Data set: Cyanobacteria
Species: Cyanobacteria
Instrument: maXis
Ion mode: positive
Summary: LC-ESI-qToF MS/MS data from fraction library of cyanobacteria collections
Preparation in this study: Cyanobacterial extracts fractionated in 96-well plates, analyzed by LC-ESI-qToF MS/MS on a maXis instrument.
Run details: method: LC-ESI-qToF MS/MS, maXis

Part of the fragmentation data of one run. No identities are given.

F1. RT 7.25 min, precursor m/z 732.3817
MAJOR (>20%): 716.335; 715.335; 714.334; 170.079. MODERATE (5-20%): 730.375; 717.332; 683.322; 646.332; 368.143; 348.186; 330.168; 312.085; 276.161; 270.130; 171.085. MINOR (<5%): 715.489; 366.146; 310.079.

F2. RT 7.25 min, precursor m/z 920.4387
MAJOR (>20%): 918.536; 918.516; 918.435; 918.355; 917.450; 902.403; 902.356; 799.351; 790.010; 776.846; 743.968; 740.248; 739.236; 697.809; 494.202; 431.211; 321.916; 289.949.

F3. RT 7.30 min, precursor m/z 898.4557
MAJOR (>20%): 882.031; 880.030; 853.070; 852.069; 848.028; 834.064; 803.046; 802.060; 753.009; 720.002; 628.999; 546.953; 510.010; 377.018; 359.010; 308.984; 276.971; 202.020.

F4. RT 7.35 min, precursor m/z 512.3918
MAJOR (>20%): 501.217; 491.753; 481.096; 479.738; 474.710; 433.259; 432.216; 423.222; 414.185; 398.030; 396.157; 386.113; 369.166; 345.660; 336.669; 336.190; 241.129; 158.964.

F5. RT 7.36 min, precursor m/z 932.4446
MAJOR (>20%): 929.492; 928.500; 928.426; 919.443; 912.481; 875.424; 872.432; 867.457; 834.323; 711.423; 651.273; 641.236; 639.249; 612.692; 577.255; 528.249; 364.132; 276.152.

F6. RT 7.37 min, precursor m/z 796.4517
MAJOR (>20%): 782.403; 780.399; 779.406; 778.399; 776.367; 775.374. MODERATE (5-20%): 794.387; 793.379; 792.372; 781.407; 777.367; 774.375; 628.285; 563.294; 430.216; 394.231; 274.144; 147.077.

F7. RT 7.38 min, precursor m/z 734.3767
MAJOR (>20%): 718.324; 717.335; 716.328; 368.140; 306.183. MODERATE (5-20%): 719.330; 685.297; 684.303; 502.214; 501.213; 412.187; 404.177; 389.151; 388.163; 386.148; 342.158; 304.170; 116.067.

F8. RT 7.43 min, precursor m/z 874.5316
MAJOR (>20%): 872.431; 870.424; 860.430; 859.437; 853.430; 813.486; 812.496; 790.335; 631.311; 609.391; 343.149; 330.215; 290.244; 265.076; 200.132; 171.118; 159.203; 116.070.

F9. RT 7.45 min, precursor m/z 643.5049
MAJOR (>20%): 641.435; 640.325; 630.304; 629.305; 628.297; 519.182; 435.957; 428.921; 376.152; 344.159; 314.210; 302.085; 244.137; 224.048; 184.126; 184.105; 144.035; 143.089.

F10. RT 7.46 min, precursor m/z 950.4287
MAJOR (>20%): 948.464; 945.224; 904.555; 901.361; 850.306; 842.743; 841.732; 644.552; 586.162; 430.204; 410.141; 379.165; 335.210; 283.131; 277.164; 268.108; 250.119; 135.079.

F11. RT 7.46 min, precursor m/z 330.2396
MAJOR (>20%): 317.256; 314.709; 299.117; 298.701; 290.136; 283.191; 277.122; 275.134; 220.935; 216.140; 215.108; 200.859; 161.127; 149.129; 135.104; 133.087; 103.005.

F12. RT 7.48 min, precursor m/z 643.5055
MAJOR (>20%): 630.286; 629.302; 628.297; 244.131. MODERATE (5-20%): 641.408; 627.273; 612.319; 585.710; 381.047; 340.049; 330.725; 253.093; 224.045; 202.105; 184.095; 157.046; 147.085; 143.029.

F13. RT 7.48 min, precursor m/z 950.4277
MAJOR (>20%): 948.433; 947.456; 946.430; 890.472; 852.303; 851.313; 851.095; 850.295; 568.237; 520.280; 502.775; 430.154; 395.194; 371.220; 357.201; 276.151; 255.101; 183.118.

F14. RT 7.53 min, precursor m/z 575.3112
MAJOR (>20%): 573.147; 567.231; 539.309; 439.237; 405.285; 404.281; 378.696; 373.251; 344.278; 307.149; 279.134; 248.092; 221.101; 168.013; 166.084; 147.116; 129.068; 57.896.

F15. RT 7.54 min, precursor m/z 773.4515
MAJOR (>20%): 755.420; 754.399; 753.369; 752.367; 751.377; 684.343; 682.350; 366.206. MODERATE (5-20%): 756.394; 722.359; 720.334; 683.353; 614.347; 339.212; 330.153; 282.104; 276.156; 174.105.

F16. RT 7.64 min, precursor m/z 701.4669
MAJOR (>20%): 688.331; 683.483; 666.463; 665.460; 662.767; 640.767; 632.941; 563.869; 531.245; 491.251; 343.123; 240.944; 240.073; 226.950; 191.088; 190.121; 182.109; 116.072.

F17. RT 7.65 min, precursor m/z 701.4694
MAJOR (>20%): 697.205; 690.322; 683.328; 667.464; 666.465; 665.454; 659.774; 620.694; 600.233; 561.491; 405.186; 371.162; 312.136; 263.119; 250.103; 158.969; 129.987; 61.043.

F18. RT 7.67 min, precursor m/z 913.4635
MAJOR (>20%): 897.385; 896.426; 896.413; 895.385; 894.432; 680.269; 676.325; 644.298; 529.224; 508.221; 409.183; 378.165; 359.162; 204.102. MODERATE (5-20%): 867.463; 648.326; 377.165; 321.153.

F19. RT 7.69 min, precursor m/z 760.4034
MAJOR (>20%): 758.367; 757.355; 746.323; 744.357; 743.370; 742.354; 740.376; 738.247; 692.353; 687.399; 685.407; 405.278; 345.213; 330.190; 230.113; 200.101; 199.102; 148.079.

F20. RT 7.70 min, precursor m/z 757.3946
MAJOR (>20%): 742.397; 742.361; 740.386; 738.363; 738.231; 737.241; 736.225; 735.238; 723.371; 721.382; 686.410; 685.409; 591.794; 404.197; 388.040; 324.145; 254.053; 163.111.

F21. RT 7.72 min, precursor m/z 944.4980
MAJOR (>20%): 942.462; 942.419; 930.448; 927.458; 926.449; 912.440; 726.343; 725.357; 676.316; 625.253; 528.221; 527.216; 526.222; 494.203; 476.179; 459.154; 322.095; 299.207.

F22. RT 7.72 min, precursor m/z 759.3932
MAJOR (>20%): 757.492; 757.354; 744.363; 742.375; 741.388; 686.402; 685.397; 392.200. MODERATE (5-20%): 743.371; 727.321; 725.203; 724.324; 668.228; 574.306; 525.125; 403.218; 294.246; 226.953.

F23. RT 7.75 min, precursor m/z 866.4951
MAJOR (>20%): 864.427; 851.448; 850.450; 849.447; 848.446. MODERATE (5-20%): 863.448; 862.451; 825.295; 816.425; 800.417; 798.413; 617.321; 615.316; 606.262; 482.241; 380.186; 379.215; 286.177.

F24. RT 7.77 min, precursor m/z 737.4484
MAJOR (>20%): 702.440; 701.434; 666.461; 665.459. MODERATE (5-20%): 735.511; 735.275; 727.857; 727.374; 723.382; 722.376; 719.441; 718.417; 703.436; 667.468; 525.268; 493.233; 247.163; 226.949.

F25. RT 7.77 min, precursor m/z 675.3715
MAJOR (>20%): 659.870; 621.984; 542.284; 516.599; 495.047; 481.279; 463.416; 461.665; 439.183; 350.197; 347.662; 333.027; 315.330; 250.153; 199.150; 168.036; 154.091; 111.087.

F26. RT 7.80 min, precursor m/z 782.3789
MAJOR (>20%): 768.387; 767.398; 766.401; 764.326; 734.370; 696.301; 655.273; 653.262; 652.269; 651.265; 609.275; 585.246; 565.247; 536.235; 495.188; 418.220; 364.229; 222.143.

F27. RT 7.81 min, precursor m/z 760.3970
MAJOR (>20%): 743.362; 742.360; 741.366; 198.091. MODERATE (5-20%): 758.427; 740.424; 710.338; 688.361; 608.262; 359.291; 298.159; 258.155; 216.101; 199.089; 198.054; 197.084; 172.080; 156.072.

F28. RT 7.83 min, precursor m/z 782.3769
MAJOR (>20%): 768.383; 767.407; 766.348; 764.356; 698.277; 685.677; 654.266; 653.259; 652.258; 651.265; 587.276; 536.230; 451.220; 437.221; 378.700; 341.728; 240.138; 184.094.

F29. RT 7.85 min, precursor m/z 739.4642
MAJOR (>20%): 737.412; 703.454; 668.478; 667.474. MODERATE (5-20%): 706.456; 705.451; 704.455; 701.434; 669.481; 665.461. MINOR (<5%): 722.387; 702.436; 527.287; 379.203; 378.700; 378.199; 342.223.

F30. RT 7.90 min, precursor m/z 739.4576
MAJOR (>20%): 737.415. MODERATE (5-20%): 726.370; 703.447; 701.435; 667.476; 665.458. MINOR (<5%): 705.455; 702.436; 668.477; 666.461.

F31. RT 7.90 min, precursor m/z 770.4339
MAJOR (>20%): 755.399; 754.393; 753.390; 752.387; 735.376; 733.384. MODERATE (5-20%): 768.366; 766.366; 756.394; 736.381; 720.363; 682.339; 422.215; 324.230; 299.157; 208.133; 140.110; 116.069.

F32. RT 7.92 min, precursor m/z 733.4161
MAJOR (>20%): 715.394; 712.376; 702.438; 701.482; 701.427; 665.453; 595.346; 594.339; 512.234; 376.681; 376.169; 375.176; 307.221; 239.109; 180.095; 178.007; 174.138; 140.032.

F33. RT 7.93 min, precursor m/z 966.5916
MAJOR (>20%): 964.384; 951.532; 950.530; 949.533; 948.536; 933.526; 932.522; 931.524; 930.517; 912.517; 900.503; 880.486; 699.395; 697.394; 628.289; 386.270; 379.176; 368.255.

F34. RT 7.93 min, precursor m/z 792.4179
MAJOR (>20%): 774.364; 759.464; 757.411; 737.386; 736.313; 722.336; 708.322; 653.260; 652.275; 651.271; 504.228; 476.233; 458.265; 451.207; 307.121; 153.102. MODERATE (5-20%): 199.066; 154.054.

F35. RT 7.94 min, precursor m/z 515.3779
MAJOR (>20%): 513.731; 513.227; 512.744; 511.154; 509.711; 487.351; 473.331; 470.344; 457.293; 440.322; 428.171; 376.194; 375.180; 357.837; 232.120; 226.954; 196.991; 151.090.

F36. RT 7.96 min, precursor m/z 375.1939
MAJOR (>20%): 373.253; 365.185; 360.167; 336.121; 327.227; 303.071; 300.037; 263.084; 240.095; 227.011; 223.091; 218.060; 201.036; 180.081; 117.069; 113.013; 112.873; 105.069.

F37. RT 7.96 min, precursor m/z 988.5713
MAJOR (>20%): 986.511; 985.499; 984.467; 974.495; 970.502; 969.500; 968.481; 952.543; 943.929; 735.383; 652.281; 651.273; 381.179; 254.148; 249.140; 224.046; 205.160; 181.125.

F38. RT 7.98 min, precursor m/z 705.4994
MAJOR (>20%): 669.490. MODERATE (5-20%): 671.502; 670.646; 670.490; 626.774; 588.255; 581.814; 496.271; 494.575; 375.153; 305.265; 277.161; 226.954; 222.129; 195.138; 177.105; 139.032; 118.064.

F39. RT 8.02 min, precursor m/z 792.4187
MAJOR (>20%): 790.363; 790.277; 778.390; 776.378; 772.351; 757.407; 756.405; 748.349; 738.333; 736.323; 728.406; 712.378; 651.268; 636.306; 504.225; 495.226; 438.162; 337.133.

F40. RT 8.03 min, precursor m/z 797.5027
MAJOR (>20%): 795.383; 794.380; 793.381. MODERATE (5-20%): 790.872; 783.402; 782.418; 781.391; 780.432; 776.400; 654.278; 653.263; 638.328; 497.231; 477.238; 307.142; 295.124; 264.118; 222.147.

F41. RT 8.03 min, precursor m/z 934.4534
MAJOR (>20%): 932.421; 916.402; 903.878; 902.388; 898.035; 884.382; 874.398; 873.430; 833.374; 715.304; 659.274; 491.234; 431.178; 329.209; 244.127; 234.146; 171.115; 155.084.

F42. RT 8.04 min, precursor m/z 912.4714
MAJOR (>20%): 895.410; 867.448; 866.436; 862.390; 848.422; 782.304; 781.309; 780.310; 705.460; 643.277; 561.192; 525.239; 524.237; 409.195; 377.172; 339.117; 239.026; 202.105.

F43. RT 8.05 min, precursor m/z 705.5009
MAJOR (>20%): 703.455; 670.492; 669.489. MODERATE (5-20%): 671.498; 226.954; 179.101.

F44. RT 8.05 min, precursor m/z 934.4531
MAJOR (>20%): 932.498; 932.480; 919.426; 918.399; 917.399; 916.389; 902.379; 875.432; 873.417; 872.401; 835.339; 834.313; 833.363; 772.319; 764.232; 733.302; 677.353; 344.157.

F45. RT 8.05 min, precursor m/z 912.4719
MAJOR (>20%): 896.407; 895.415; 894.417; 866.446; 862.383; 850.419; 781.319; 780.312; 742.259; 705.447; 695.314; 693.308; 647.322; 638.294; 587.255; 524.240; 521.169; 359.168.

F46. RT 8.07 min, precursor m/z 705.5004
MAJOR (>20%): 703.444; 670.486; 669.492. MODERATE (5-20%): 703.241; 694.350; 671.580; 671.498; 628.235; 556.209; 528.367; 493.316; 361.207; 343.732; 307.219; 304.101; 222.928; 195.137; 141.077.

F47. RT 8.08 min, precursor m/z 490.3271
MAJOR (>20%): 487.296; 487.171; 475.438; 471.208; 458.732; 408.691; 356.167; 343.227; 324.165; 304.098; 295.155; 288.933; 234.143; 228.104; 221.119; 188.047; 136.073; 117.071.

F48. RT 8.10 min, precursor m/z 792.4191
MAJOR (>20%): 774.400; 757.405; 756.402; 750.356; 748.353; 736.316; 720.319; 695.324; 653.270; 652.267; 651.261; 639.258; 636.310; 615.288; 550.259; 504.226; 449.221; 339.153.

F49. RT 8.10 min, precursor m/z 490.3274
MAJOR (>20%): 481.150; 448.720; 446.206; 432.266; 426.361; 406.177; 383.292; 358.135; 344.161; 335.163; 306.125; 280.115; 278.123; 270.313; 267.096; 235.153; 234.147; 100.001.

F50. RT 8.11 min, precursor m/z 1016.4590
MAJOR (>20%): 950.426; 949.425; 948.429. MODERATE (5-20%): 1004.532; 952.420; 951.422; 927.380; 926.382; 910.461; 886.408; 849.331; 734.371; 573.270; 410.658; 384.048; 226.949; 165.084; 160.923.

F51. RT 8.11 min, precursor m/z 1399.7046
MAJOR (>20%): 672.309; 671.311; 670.310; 640.285; 639.284; 638.285. MODERATE (5-20%): 1384.618; 1382.630; 1381.629; 1325.585; 682.297; 680.293; 674.313; 652.302; 641.286; 611.272; 602.289; 455.192.

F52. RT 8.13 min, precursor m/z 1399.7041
MAJOR (>20%): 670.309; 640.288; 639.285; 638.280. MODERATE (5-20%): 1381.631; 776.392; 680.305; 673.302; 672.316; 671.315; 641.286; 638.695; 611.268; 583.891; 479.200; 432.234; 359.203; 166.051.

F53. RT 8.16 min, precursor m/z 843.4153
MAJOR (>20%): 777.386; 776.389; 775.390; 774.392; 773.391. MODERATE (5-20%): 841.356; 779.390; 778.386; 701.432. MINOR (<5%): 840.369; 839.359; 780.391; 775.600; 739.418; 737.425; 703.424; 357.089; 247.027.

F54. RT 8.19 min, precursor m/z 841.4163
MAJOR (>20%): 777.389; 776.392; 775.388; 774.392; 773.391. MODERATE (5-20%): 839.358; 838.374; 837.354; 778.388; 701.436. MINOR (<5%): 774.509; 737.402; 717.398; 704.431; 703.425; 702.438; 630.977; 381.129.

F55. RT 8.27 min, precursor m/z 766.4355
MAJOR (>20%): 764.382; 750.385; 749.386; 748.390; 679.329. MODERATE (5-20%): 751.396; 746.364; 681.329; 644.355; 643.358; 641.265; 640.266; 639.262; 554.213; 533.284; 418.219; 400.200; 242.097.

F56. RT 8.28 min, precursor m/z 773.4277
MAJOR (>20%): 771.499; 757.870; 755.462; 752.394; 739.859; 737.417; 732.219; 728.368; 703.440; 701.430; 652.280; 497.202; 480.660; 424.074; 419.256; 270.188; 244.136; 157.075.

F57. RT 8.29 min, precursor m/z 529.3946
MAJOR (>20%): 508.049; 507.726; 498.152; 457.309; 405.711; 393.872; 391.325; 351.133; 347.191; 346.657; 339.190; 337.202; 325.181; 276.161; 245.126; 198.087; 197.069; 185.015.

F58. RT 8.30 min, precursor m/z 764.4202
MAJOR (>20%): 762.368; 750.394; 749.392; 748.389; 744.365; 728.414; 679.324; 643.357; 433.231. MODERATE (5-20%): 746.365; 745.376; 720.675; 680.401; 639.262; 595.269; 418.209; 267.169; 184.095.

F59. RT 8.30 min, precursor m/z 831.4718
MAJOR (>20%): 813.158; 804.385; 762.491; 760.486; 759.467; 603.437; 599.649; 595.299; 424.198; 341.110; 313.217; 301.241; 288.924; 232.077; 230.065; 226.959; 222.176; 181.036.

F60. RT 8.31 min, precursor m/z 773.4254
MAJOR (>20%): 771.480; 764.856; 760.097; 754.419; 740.421; 739.411; 738.422; 737.406; 708.360; 702.440; 701.424; 651.265; 578.386; 360.168; 339.157; 226.954; 156.094; 86.075.

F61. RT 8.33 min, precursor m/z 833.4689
MAJOR (>20%): 831.430. MODERATE (5-20%): 818.409; 816.418; 797.431; 795.458; 784.448; 761.488; 760.479; 759.471; 425.192; 407.175; 384.087; 348.148; 239.127; 226.948; 211.064; 202.104; 60.943.

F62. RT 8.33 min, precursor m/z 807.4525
MAJOR (>20%): 741.424; 740.431; 739.428; 703.448. MODERATE (5-20%): 743.434; 742.428; 705.446; 704.459; 245.026. MINOR (<5%): 805.398; 804.412; 803.391; 786.420; 767.418; 706.453; 617.292; 327.234; 247.019.

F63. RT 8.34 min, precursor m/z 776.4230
MAJOR (>20%): 774.390; 773.390; 741.409; 740.402; 739.402; 738.410; 654.273; 653.265; 652.261; 651.261; 579.207; 531.291; 530.285; 339.151; 322.148; 321.137. MODERATE (5-20%): 756.409; 595.198.

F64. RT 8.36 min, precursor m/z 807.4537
MAJOR (>20%): 741.424; 740.432; 739.426; 703.452. MODERATE (5-20%): 804.402; 743.418; 742.426; 706.447; 705.449; 704.455. MINOR (<5%): 805.371; 803.390; 788.389; 787.392; 786.419; 785.431; 744.431; 407.175.

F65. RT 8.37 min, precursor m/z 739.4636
MAJOR (>20%): 705.450; 704.455; 703.452. MODERATE (5-20%): 724.392; 706.453; 360.213. MINOR (<5%): 736.394; 707.456; 667.474; 527.286; 361.210; 360.713; 297.118; 213.062.

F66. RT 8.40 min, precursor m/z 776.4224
MAJOR (>20%): 774.408; 757.404; 756.404; 755.402; 754.409; 740.412; 653.266; 651.265; 631.302; 630.299; 530.283; 339.149; 249.087. MODERATE (5-20%): 773.401; 741.414; 652.269; 649.313; 648.310.

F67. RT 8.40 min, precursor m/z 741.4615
MAJOR (>20%): 739.428; 705.451; 704.454; 703.450. MODERATE (5-20%): 725.394; 724.395; 706.455; 667.470. MINOR (<5%): 727.408; 726.398; 722.374; 720.490; 408.209; 406.207; 353.233; 326.251; 193.122; 179.164.

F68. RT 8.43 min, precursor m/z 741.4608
MAJOR (>20%): 739.426; 705.447; 704.459; 703.448. MODERATE (5-20%): 739.349; 737.826; 726.400; 725.388; 724.403; 706.472; 676.328; 356.250; 332.175; 326.248; 232.138; 213.162; 143.087; 91.053.

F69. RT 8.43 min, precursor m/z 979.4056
MAJOR (>20%): 977.362; 943.398. MODERATE (5-20%): 976.474; 941.395; 925.360; 864.279; 837.441; 651.264; 625.231; 596.275; 554.327; 510.129; 497.265; 398.234; 395.197; 309.200; 276.157; 236.054.

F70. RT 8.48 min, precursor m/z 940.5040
MAJOR (>20%): 938.495; 937.501; 936.492; 922.435; 894.468; 892.445; 890.427; 810.354; 808.343; 722.303; 707.318; 663.337; 657.291; 651.273; 537.170; 521.187; 409.208; 377.162.

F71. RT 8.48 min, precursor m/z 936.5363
MAJOR (>20%): 923.444; 922.435; 904.437; 890.426; 758.424; 751.335; 750.321; 736.333; 724.313; 722.298; 694.271; 674.318; 594.230; 553.226; 511.212; 457.218; 359.160; 288.914.

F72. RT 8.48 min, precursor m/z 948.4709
MAJOR (>20%): 946.413; 944.589; 932.310; 930.488; 930.400; 928.498; 905.411; 904.457; 903.420; 902.390; 898.476; 883.067; 879.298; 848.335; 684.280; 651.338; 445.222; 226.946.

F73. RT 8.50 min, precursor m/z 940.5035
MAJOR (>20%): 937.501; 924.451; 923.451; 922.448; 891.420; 890.420; 808.341; 770.290; 725.330; 708.336; 707.326; 689.327; 553.230; 521.208; 410.202; 409.194; 377.166; 359.162.

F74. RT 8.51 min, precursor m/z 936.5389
MAJOR (>20%): 923.447; 922.448; 908.441; 890.419; 872.396; 840.367; 809.341; 808.348; 770.287; 707.333; 689.321; 675.316; 674.321; 553.234; 521.210; 409.192; 377.174; 281.130.
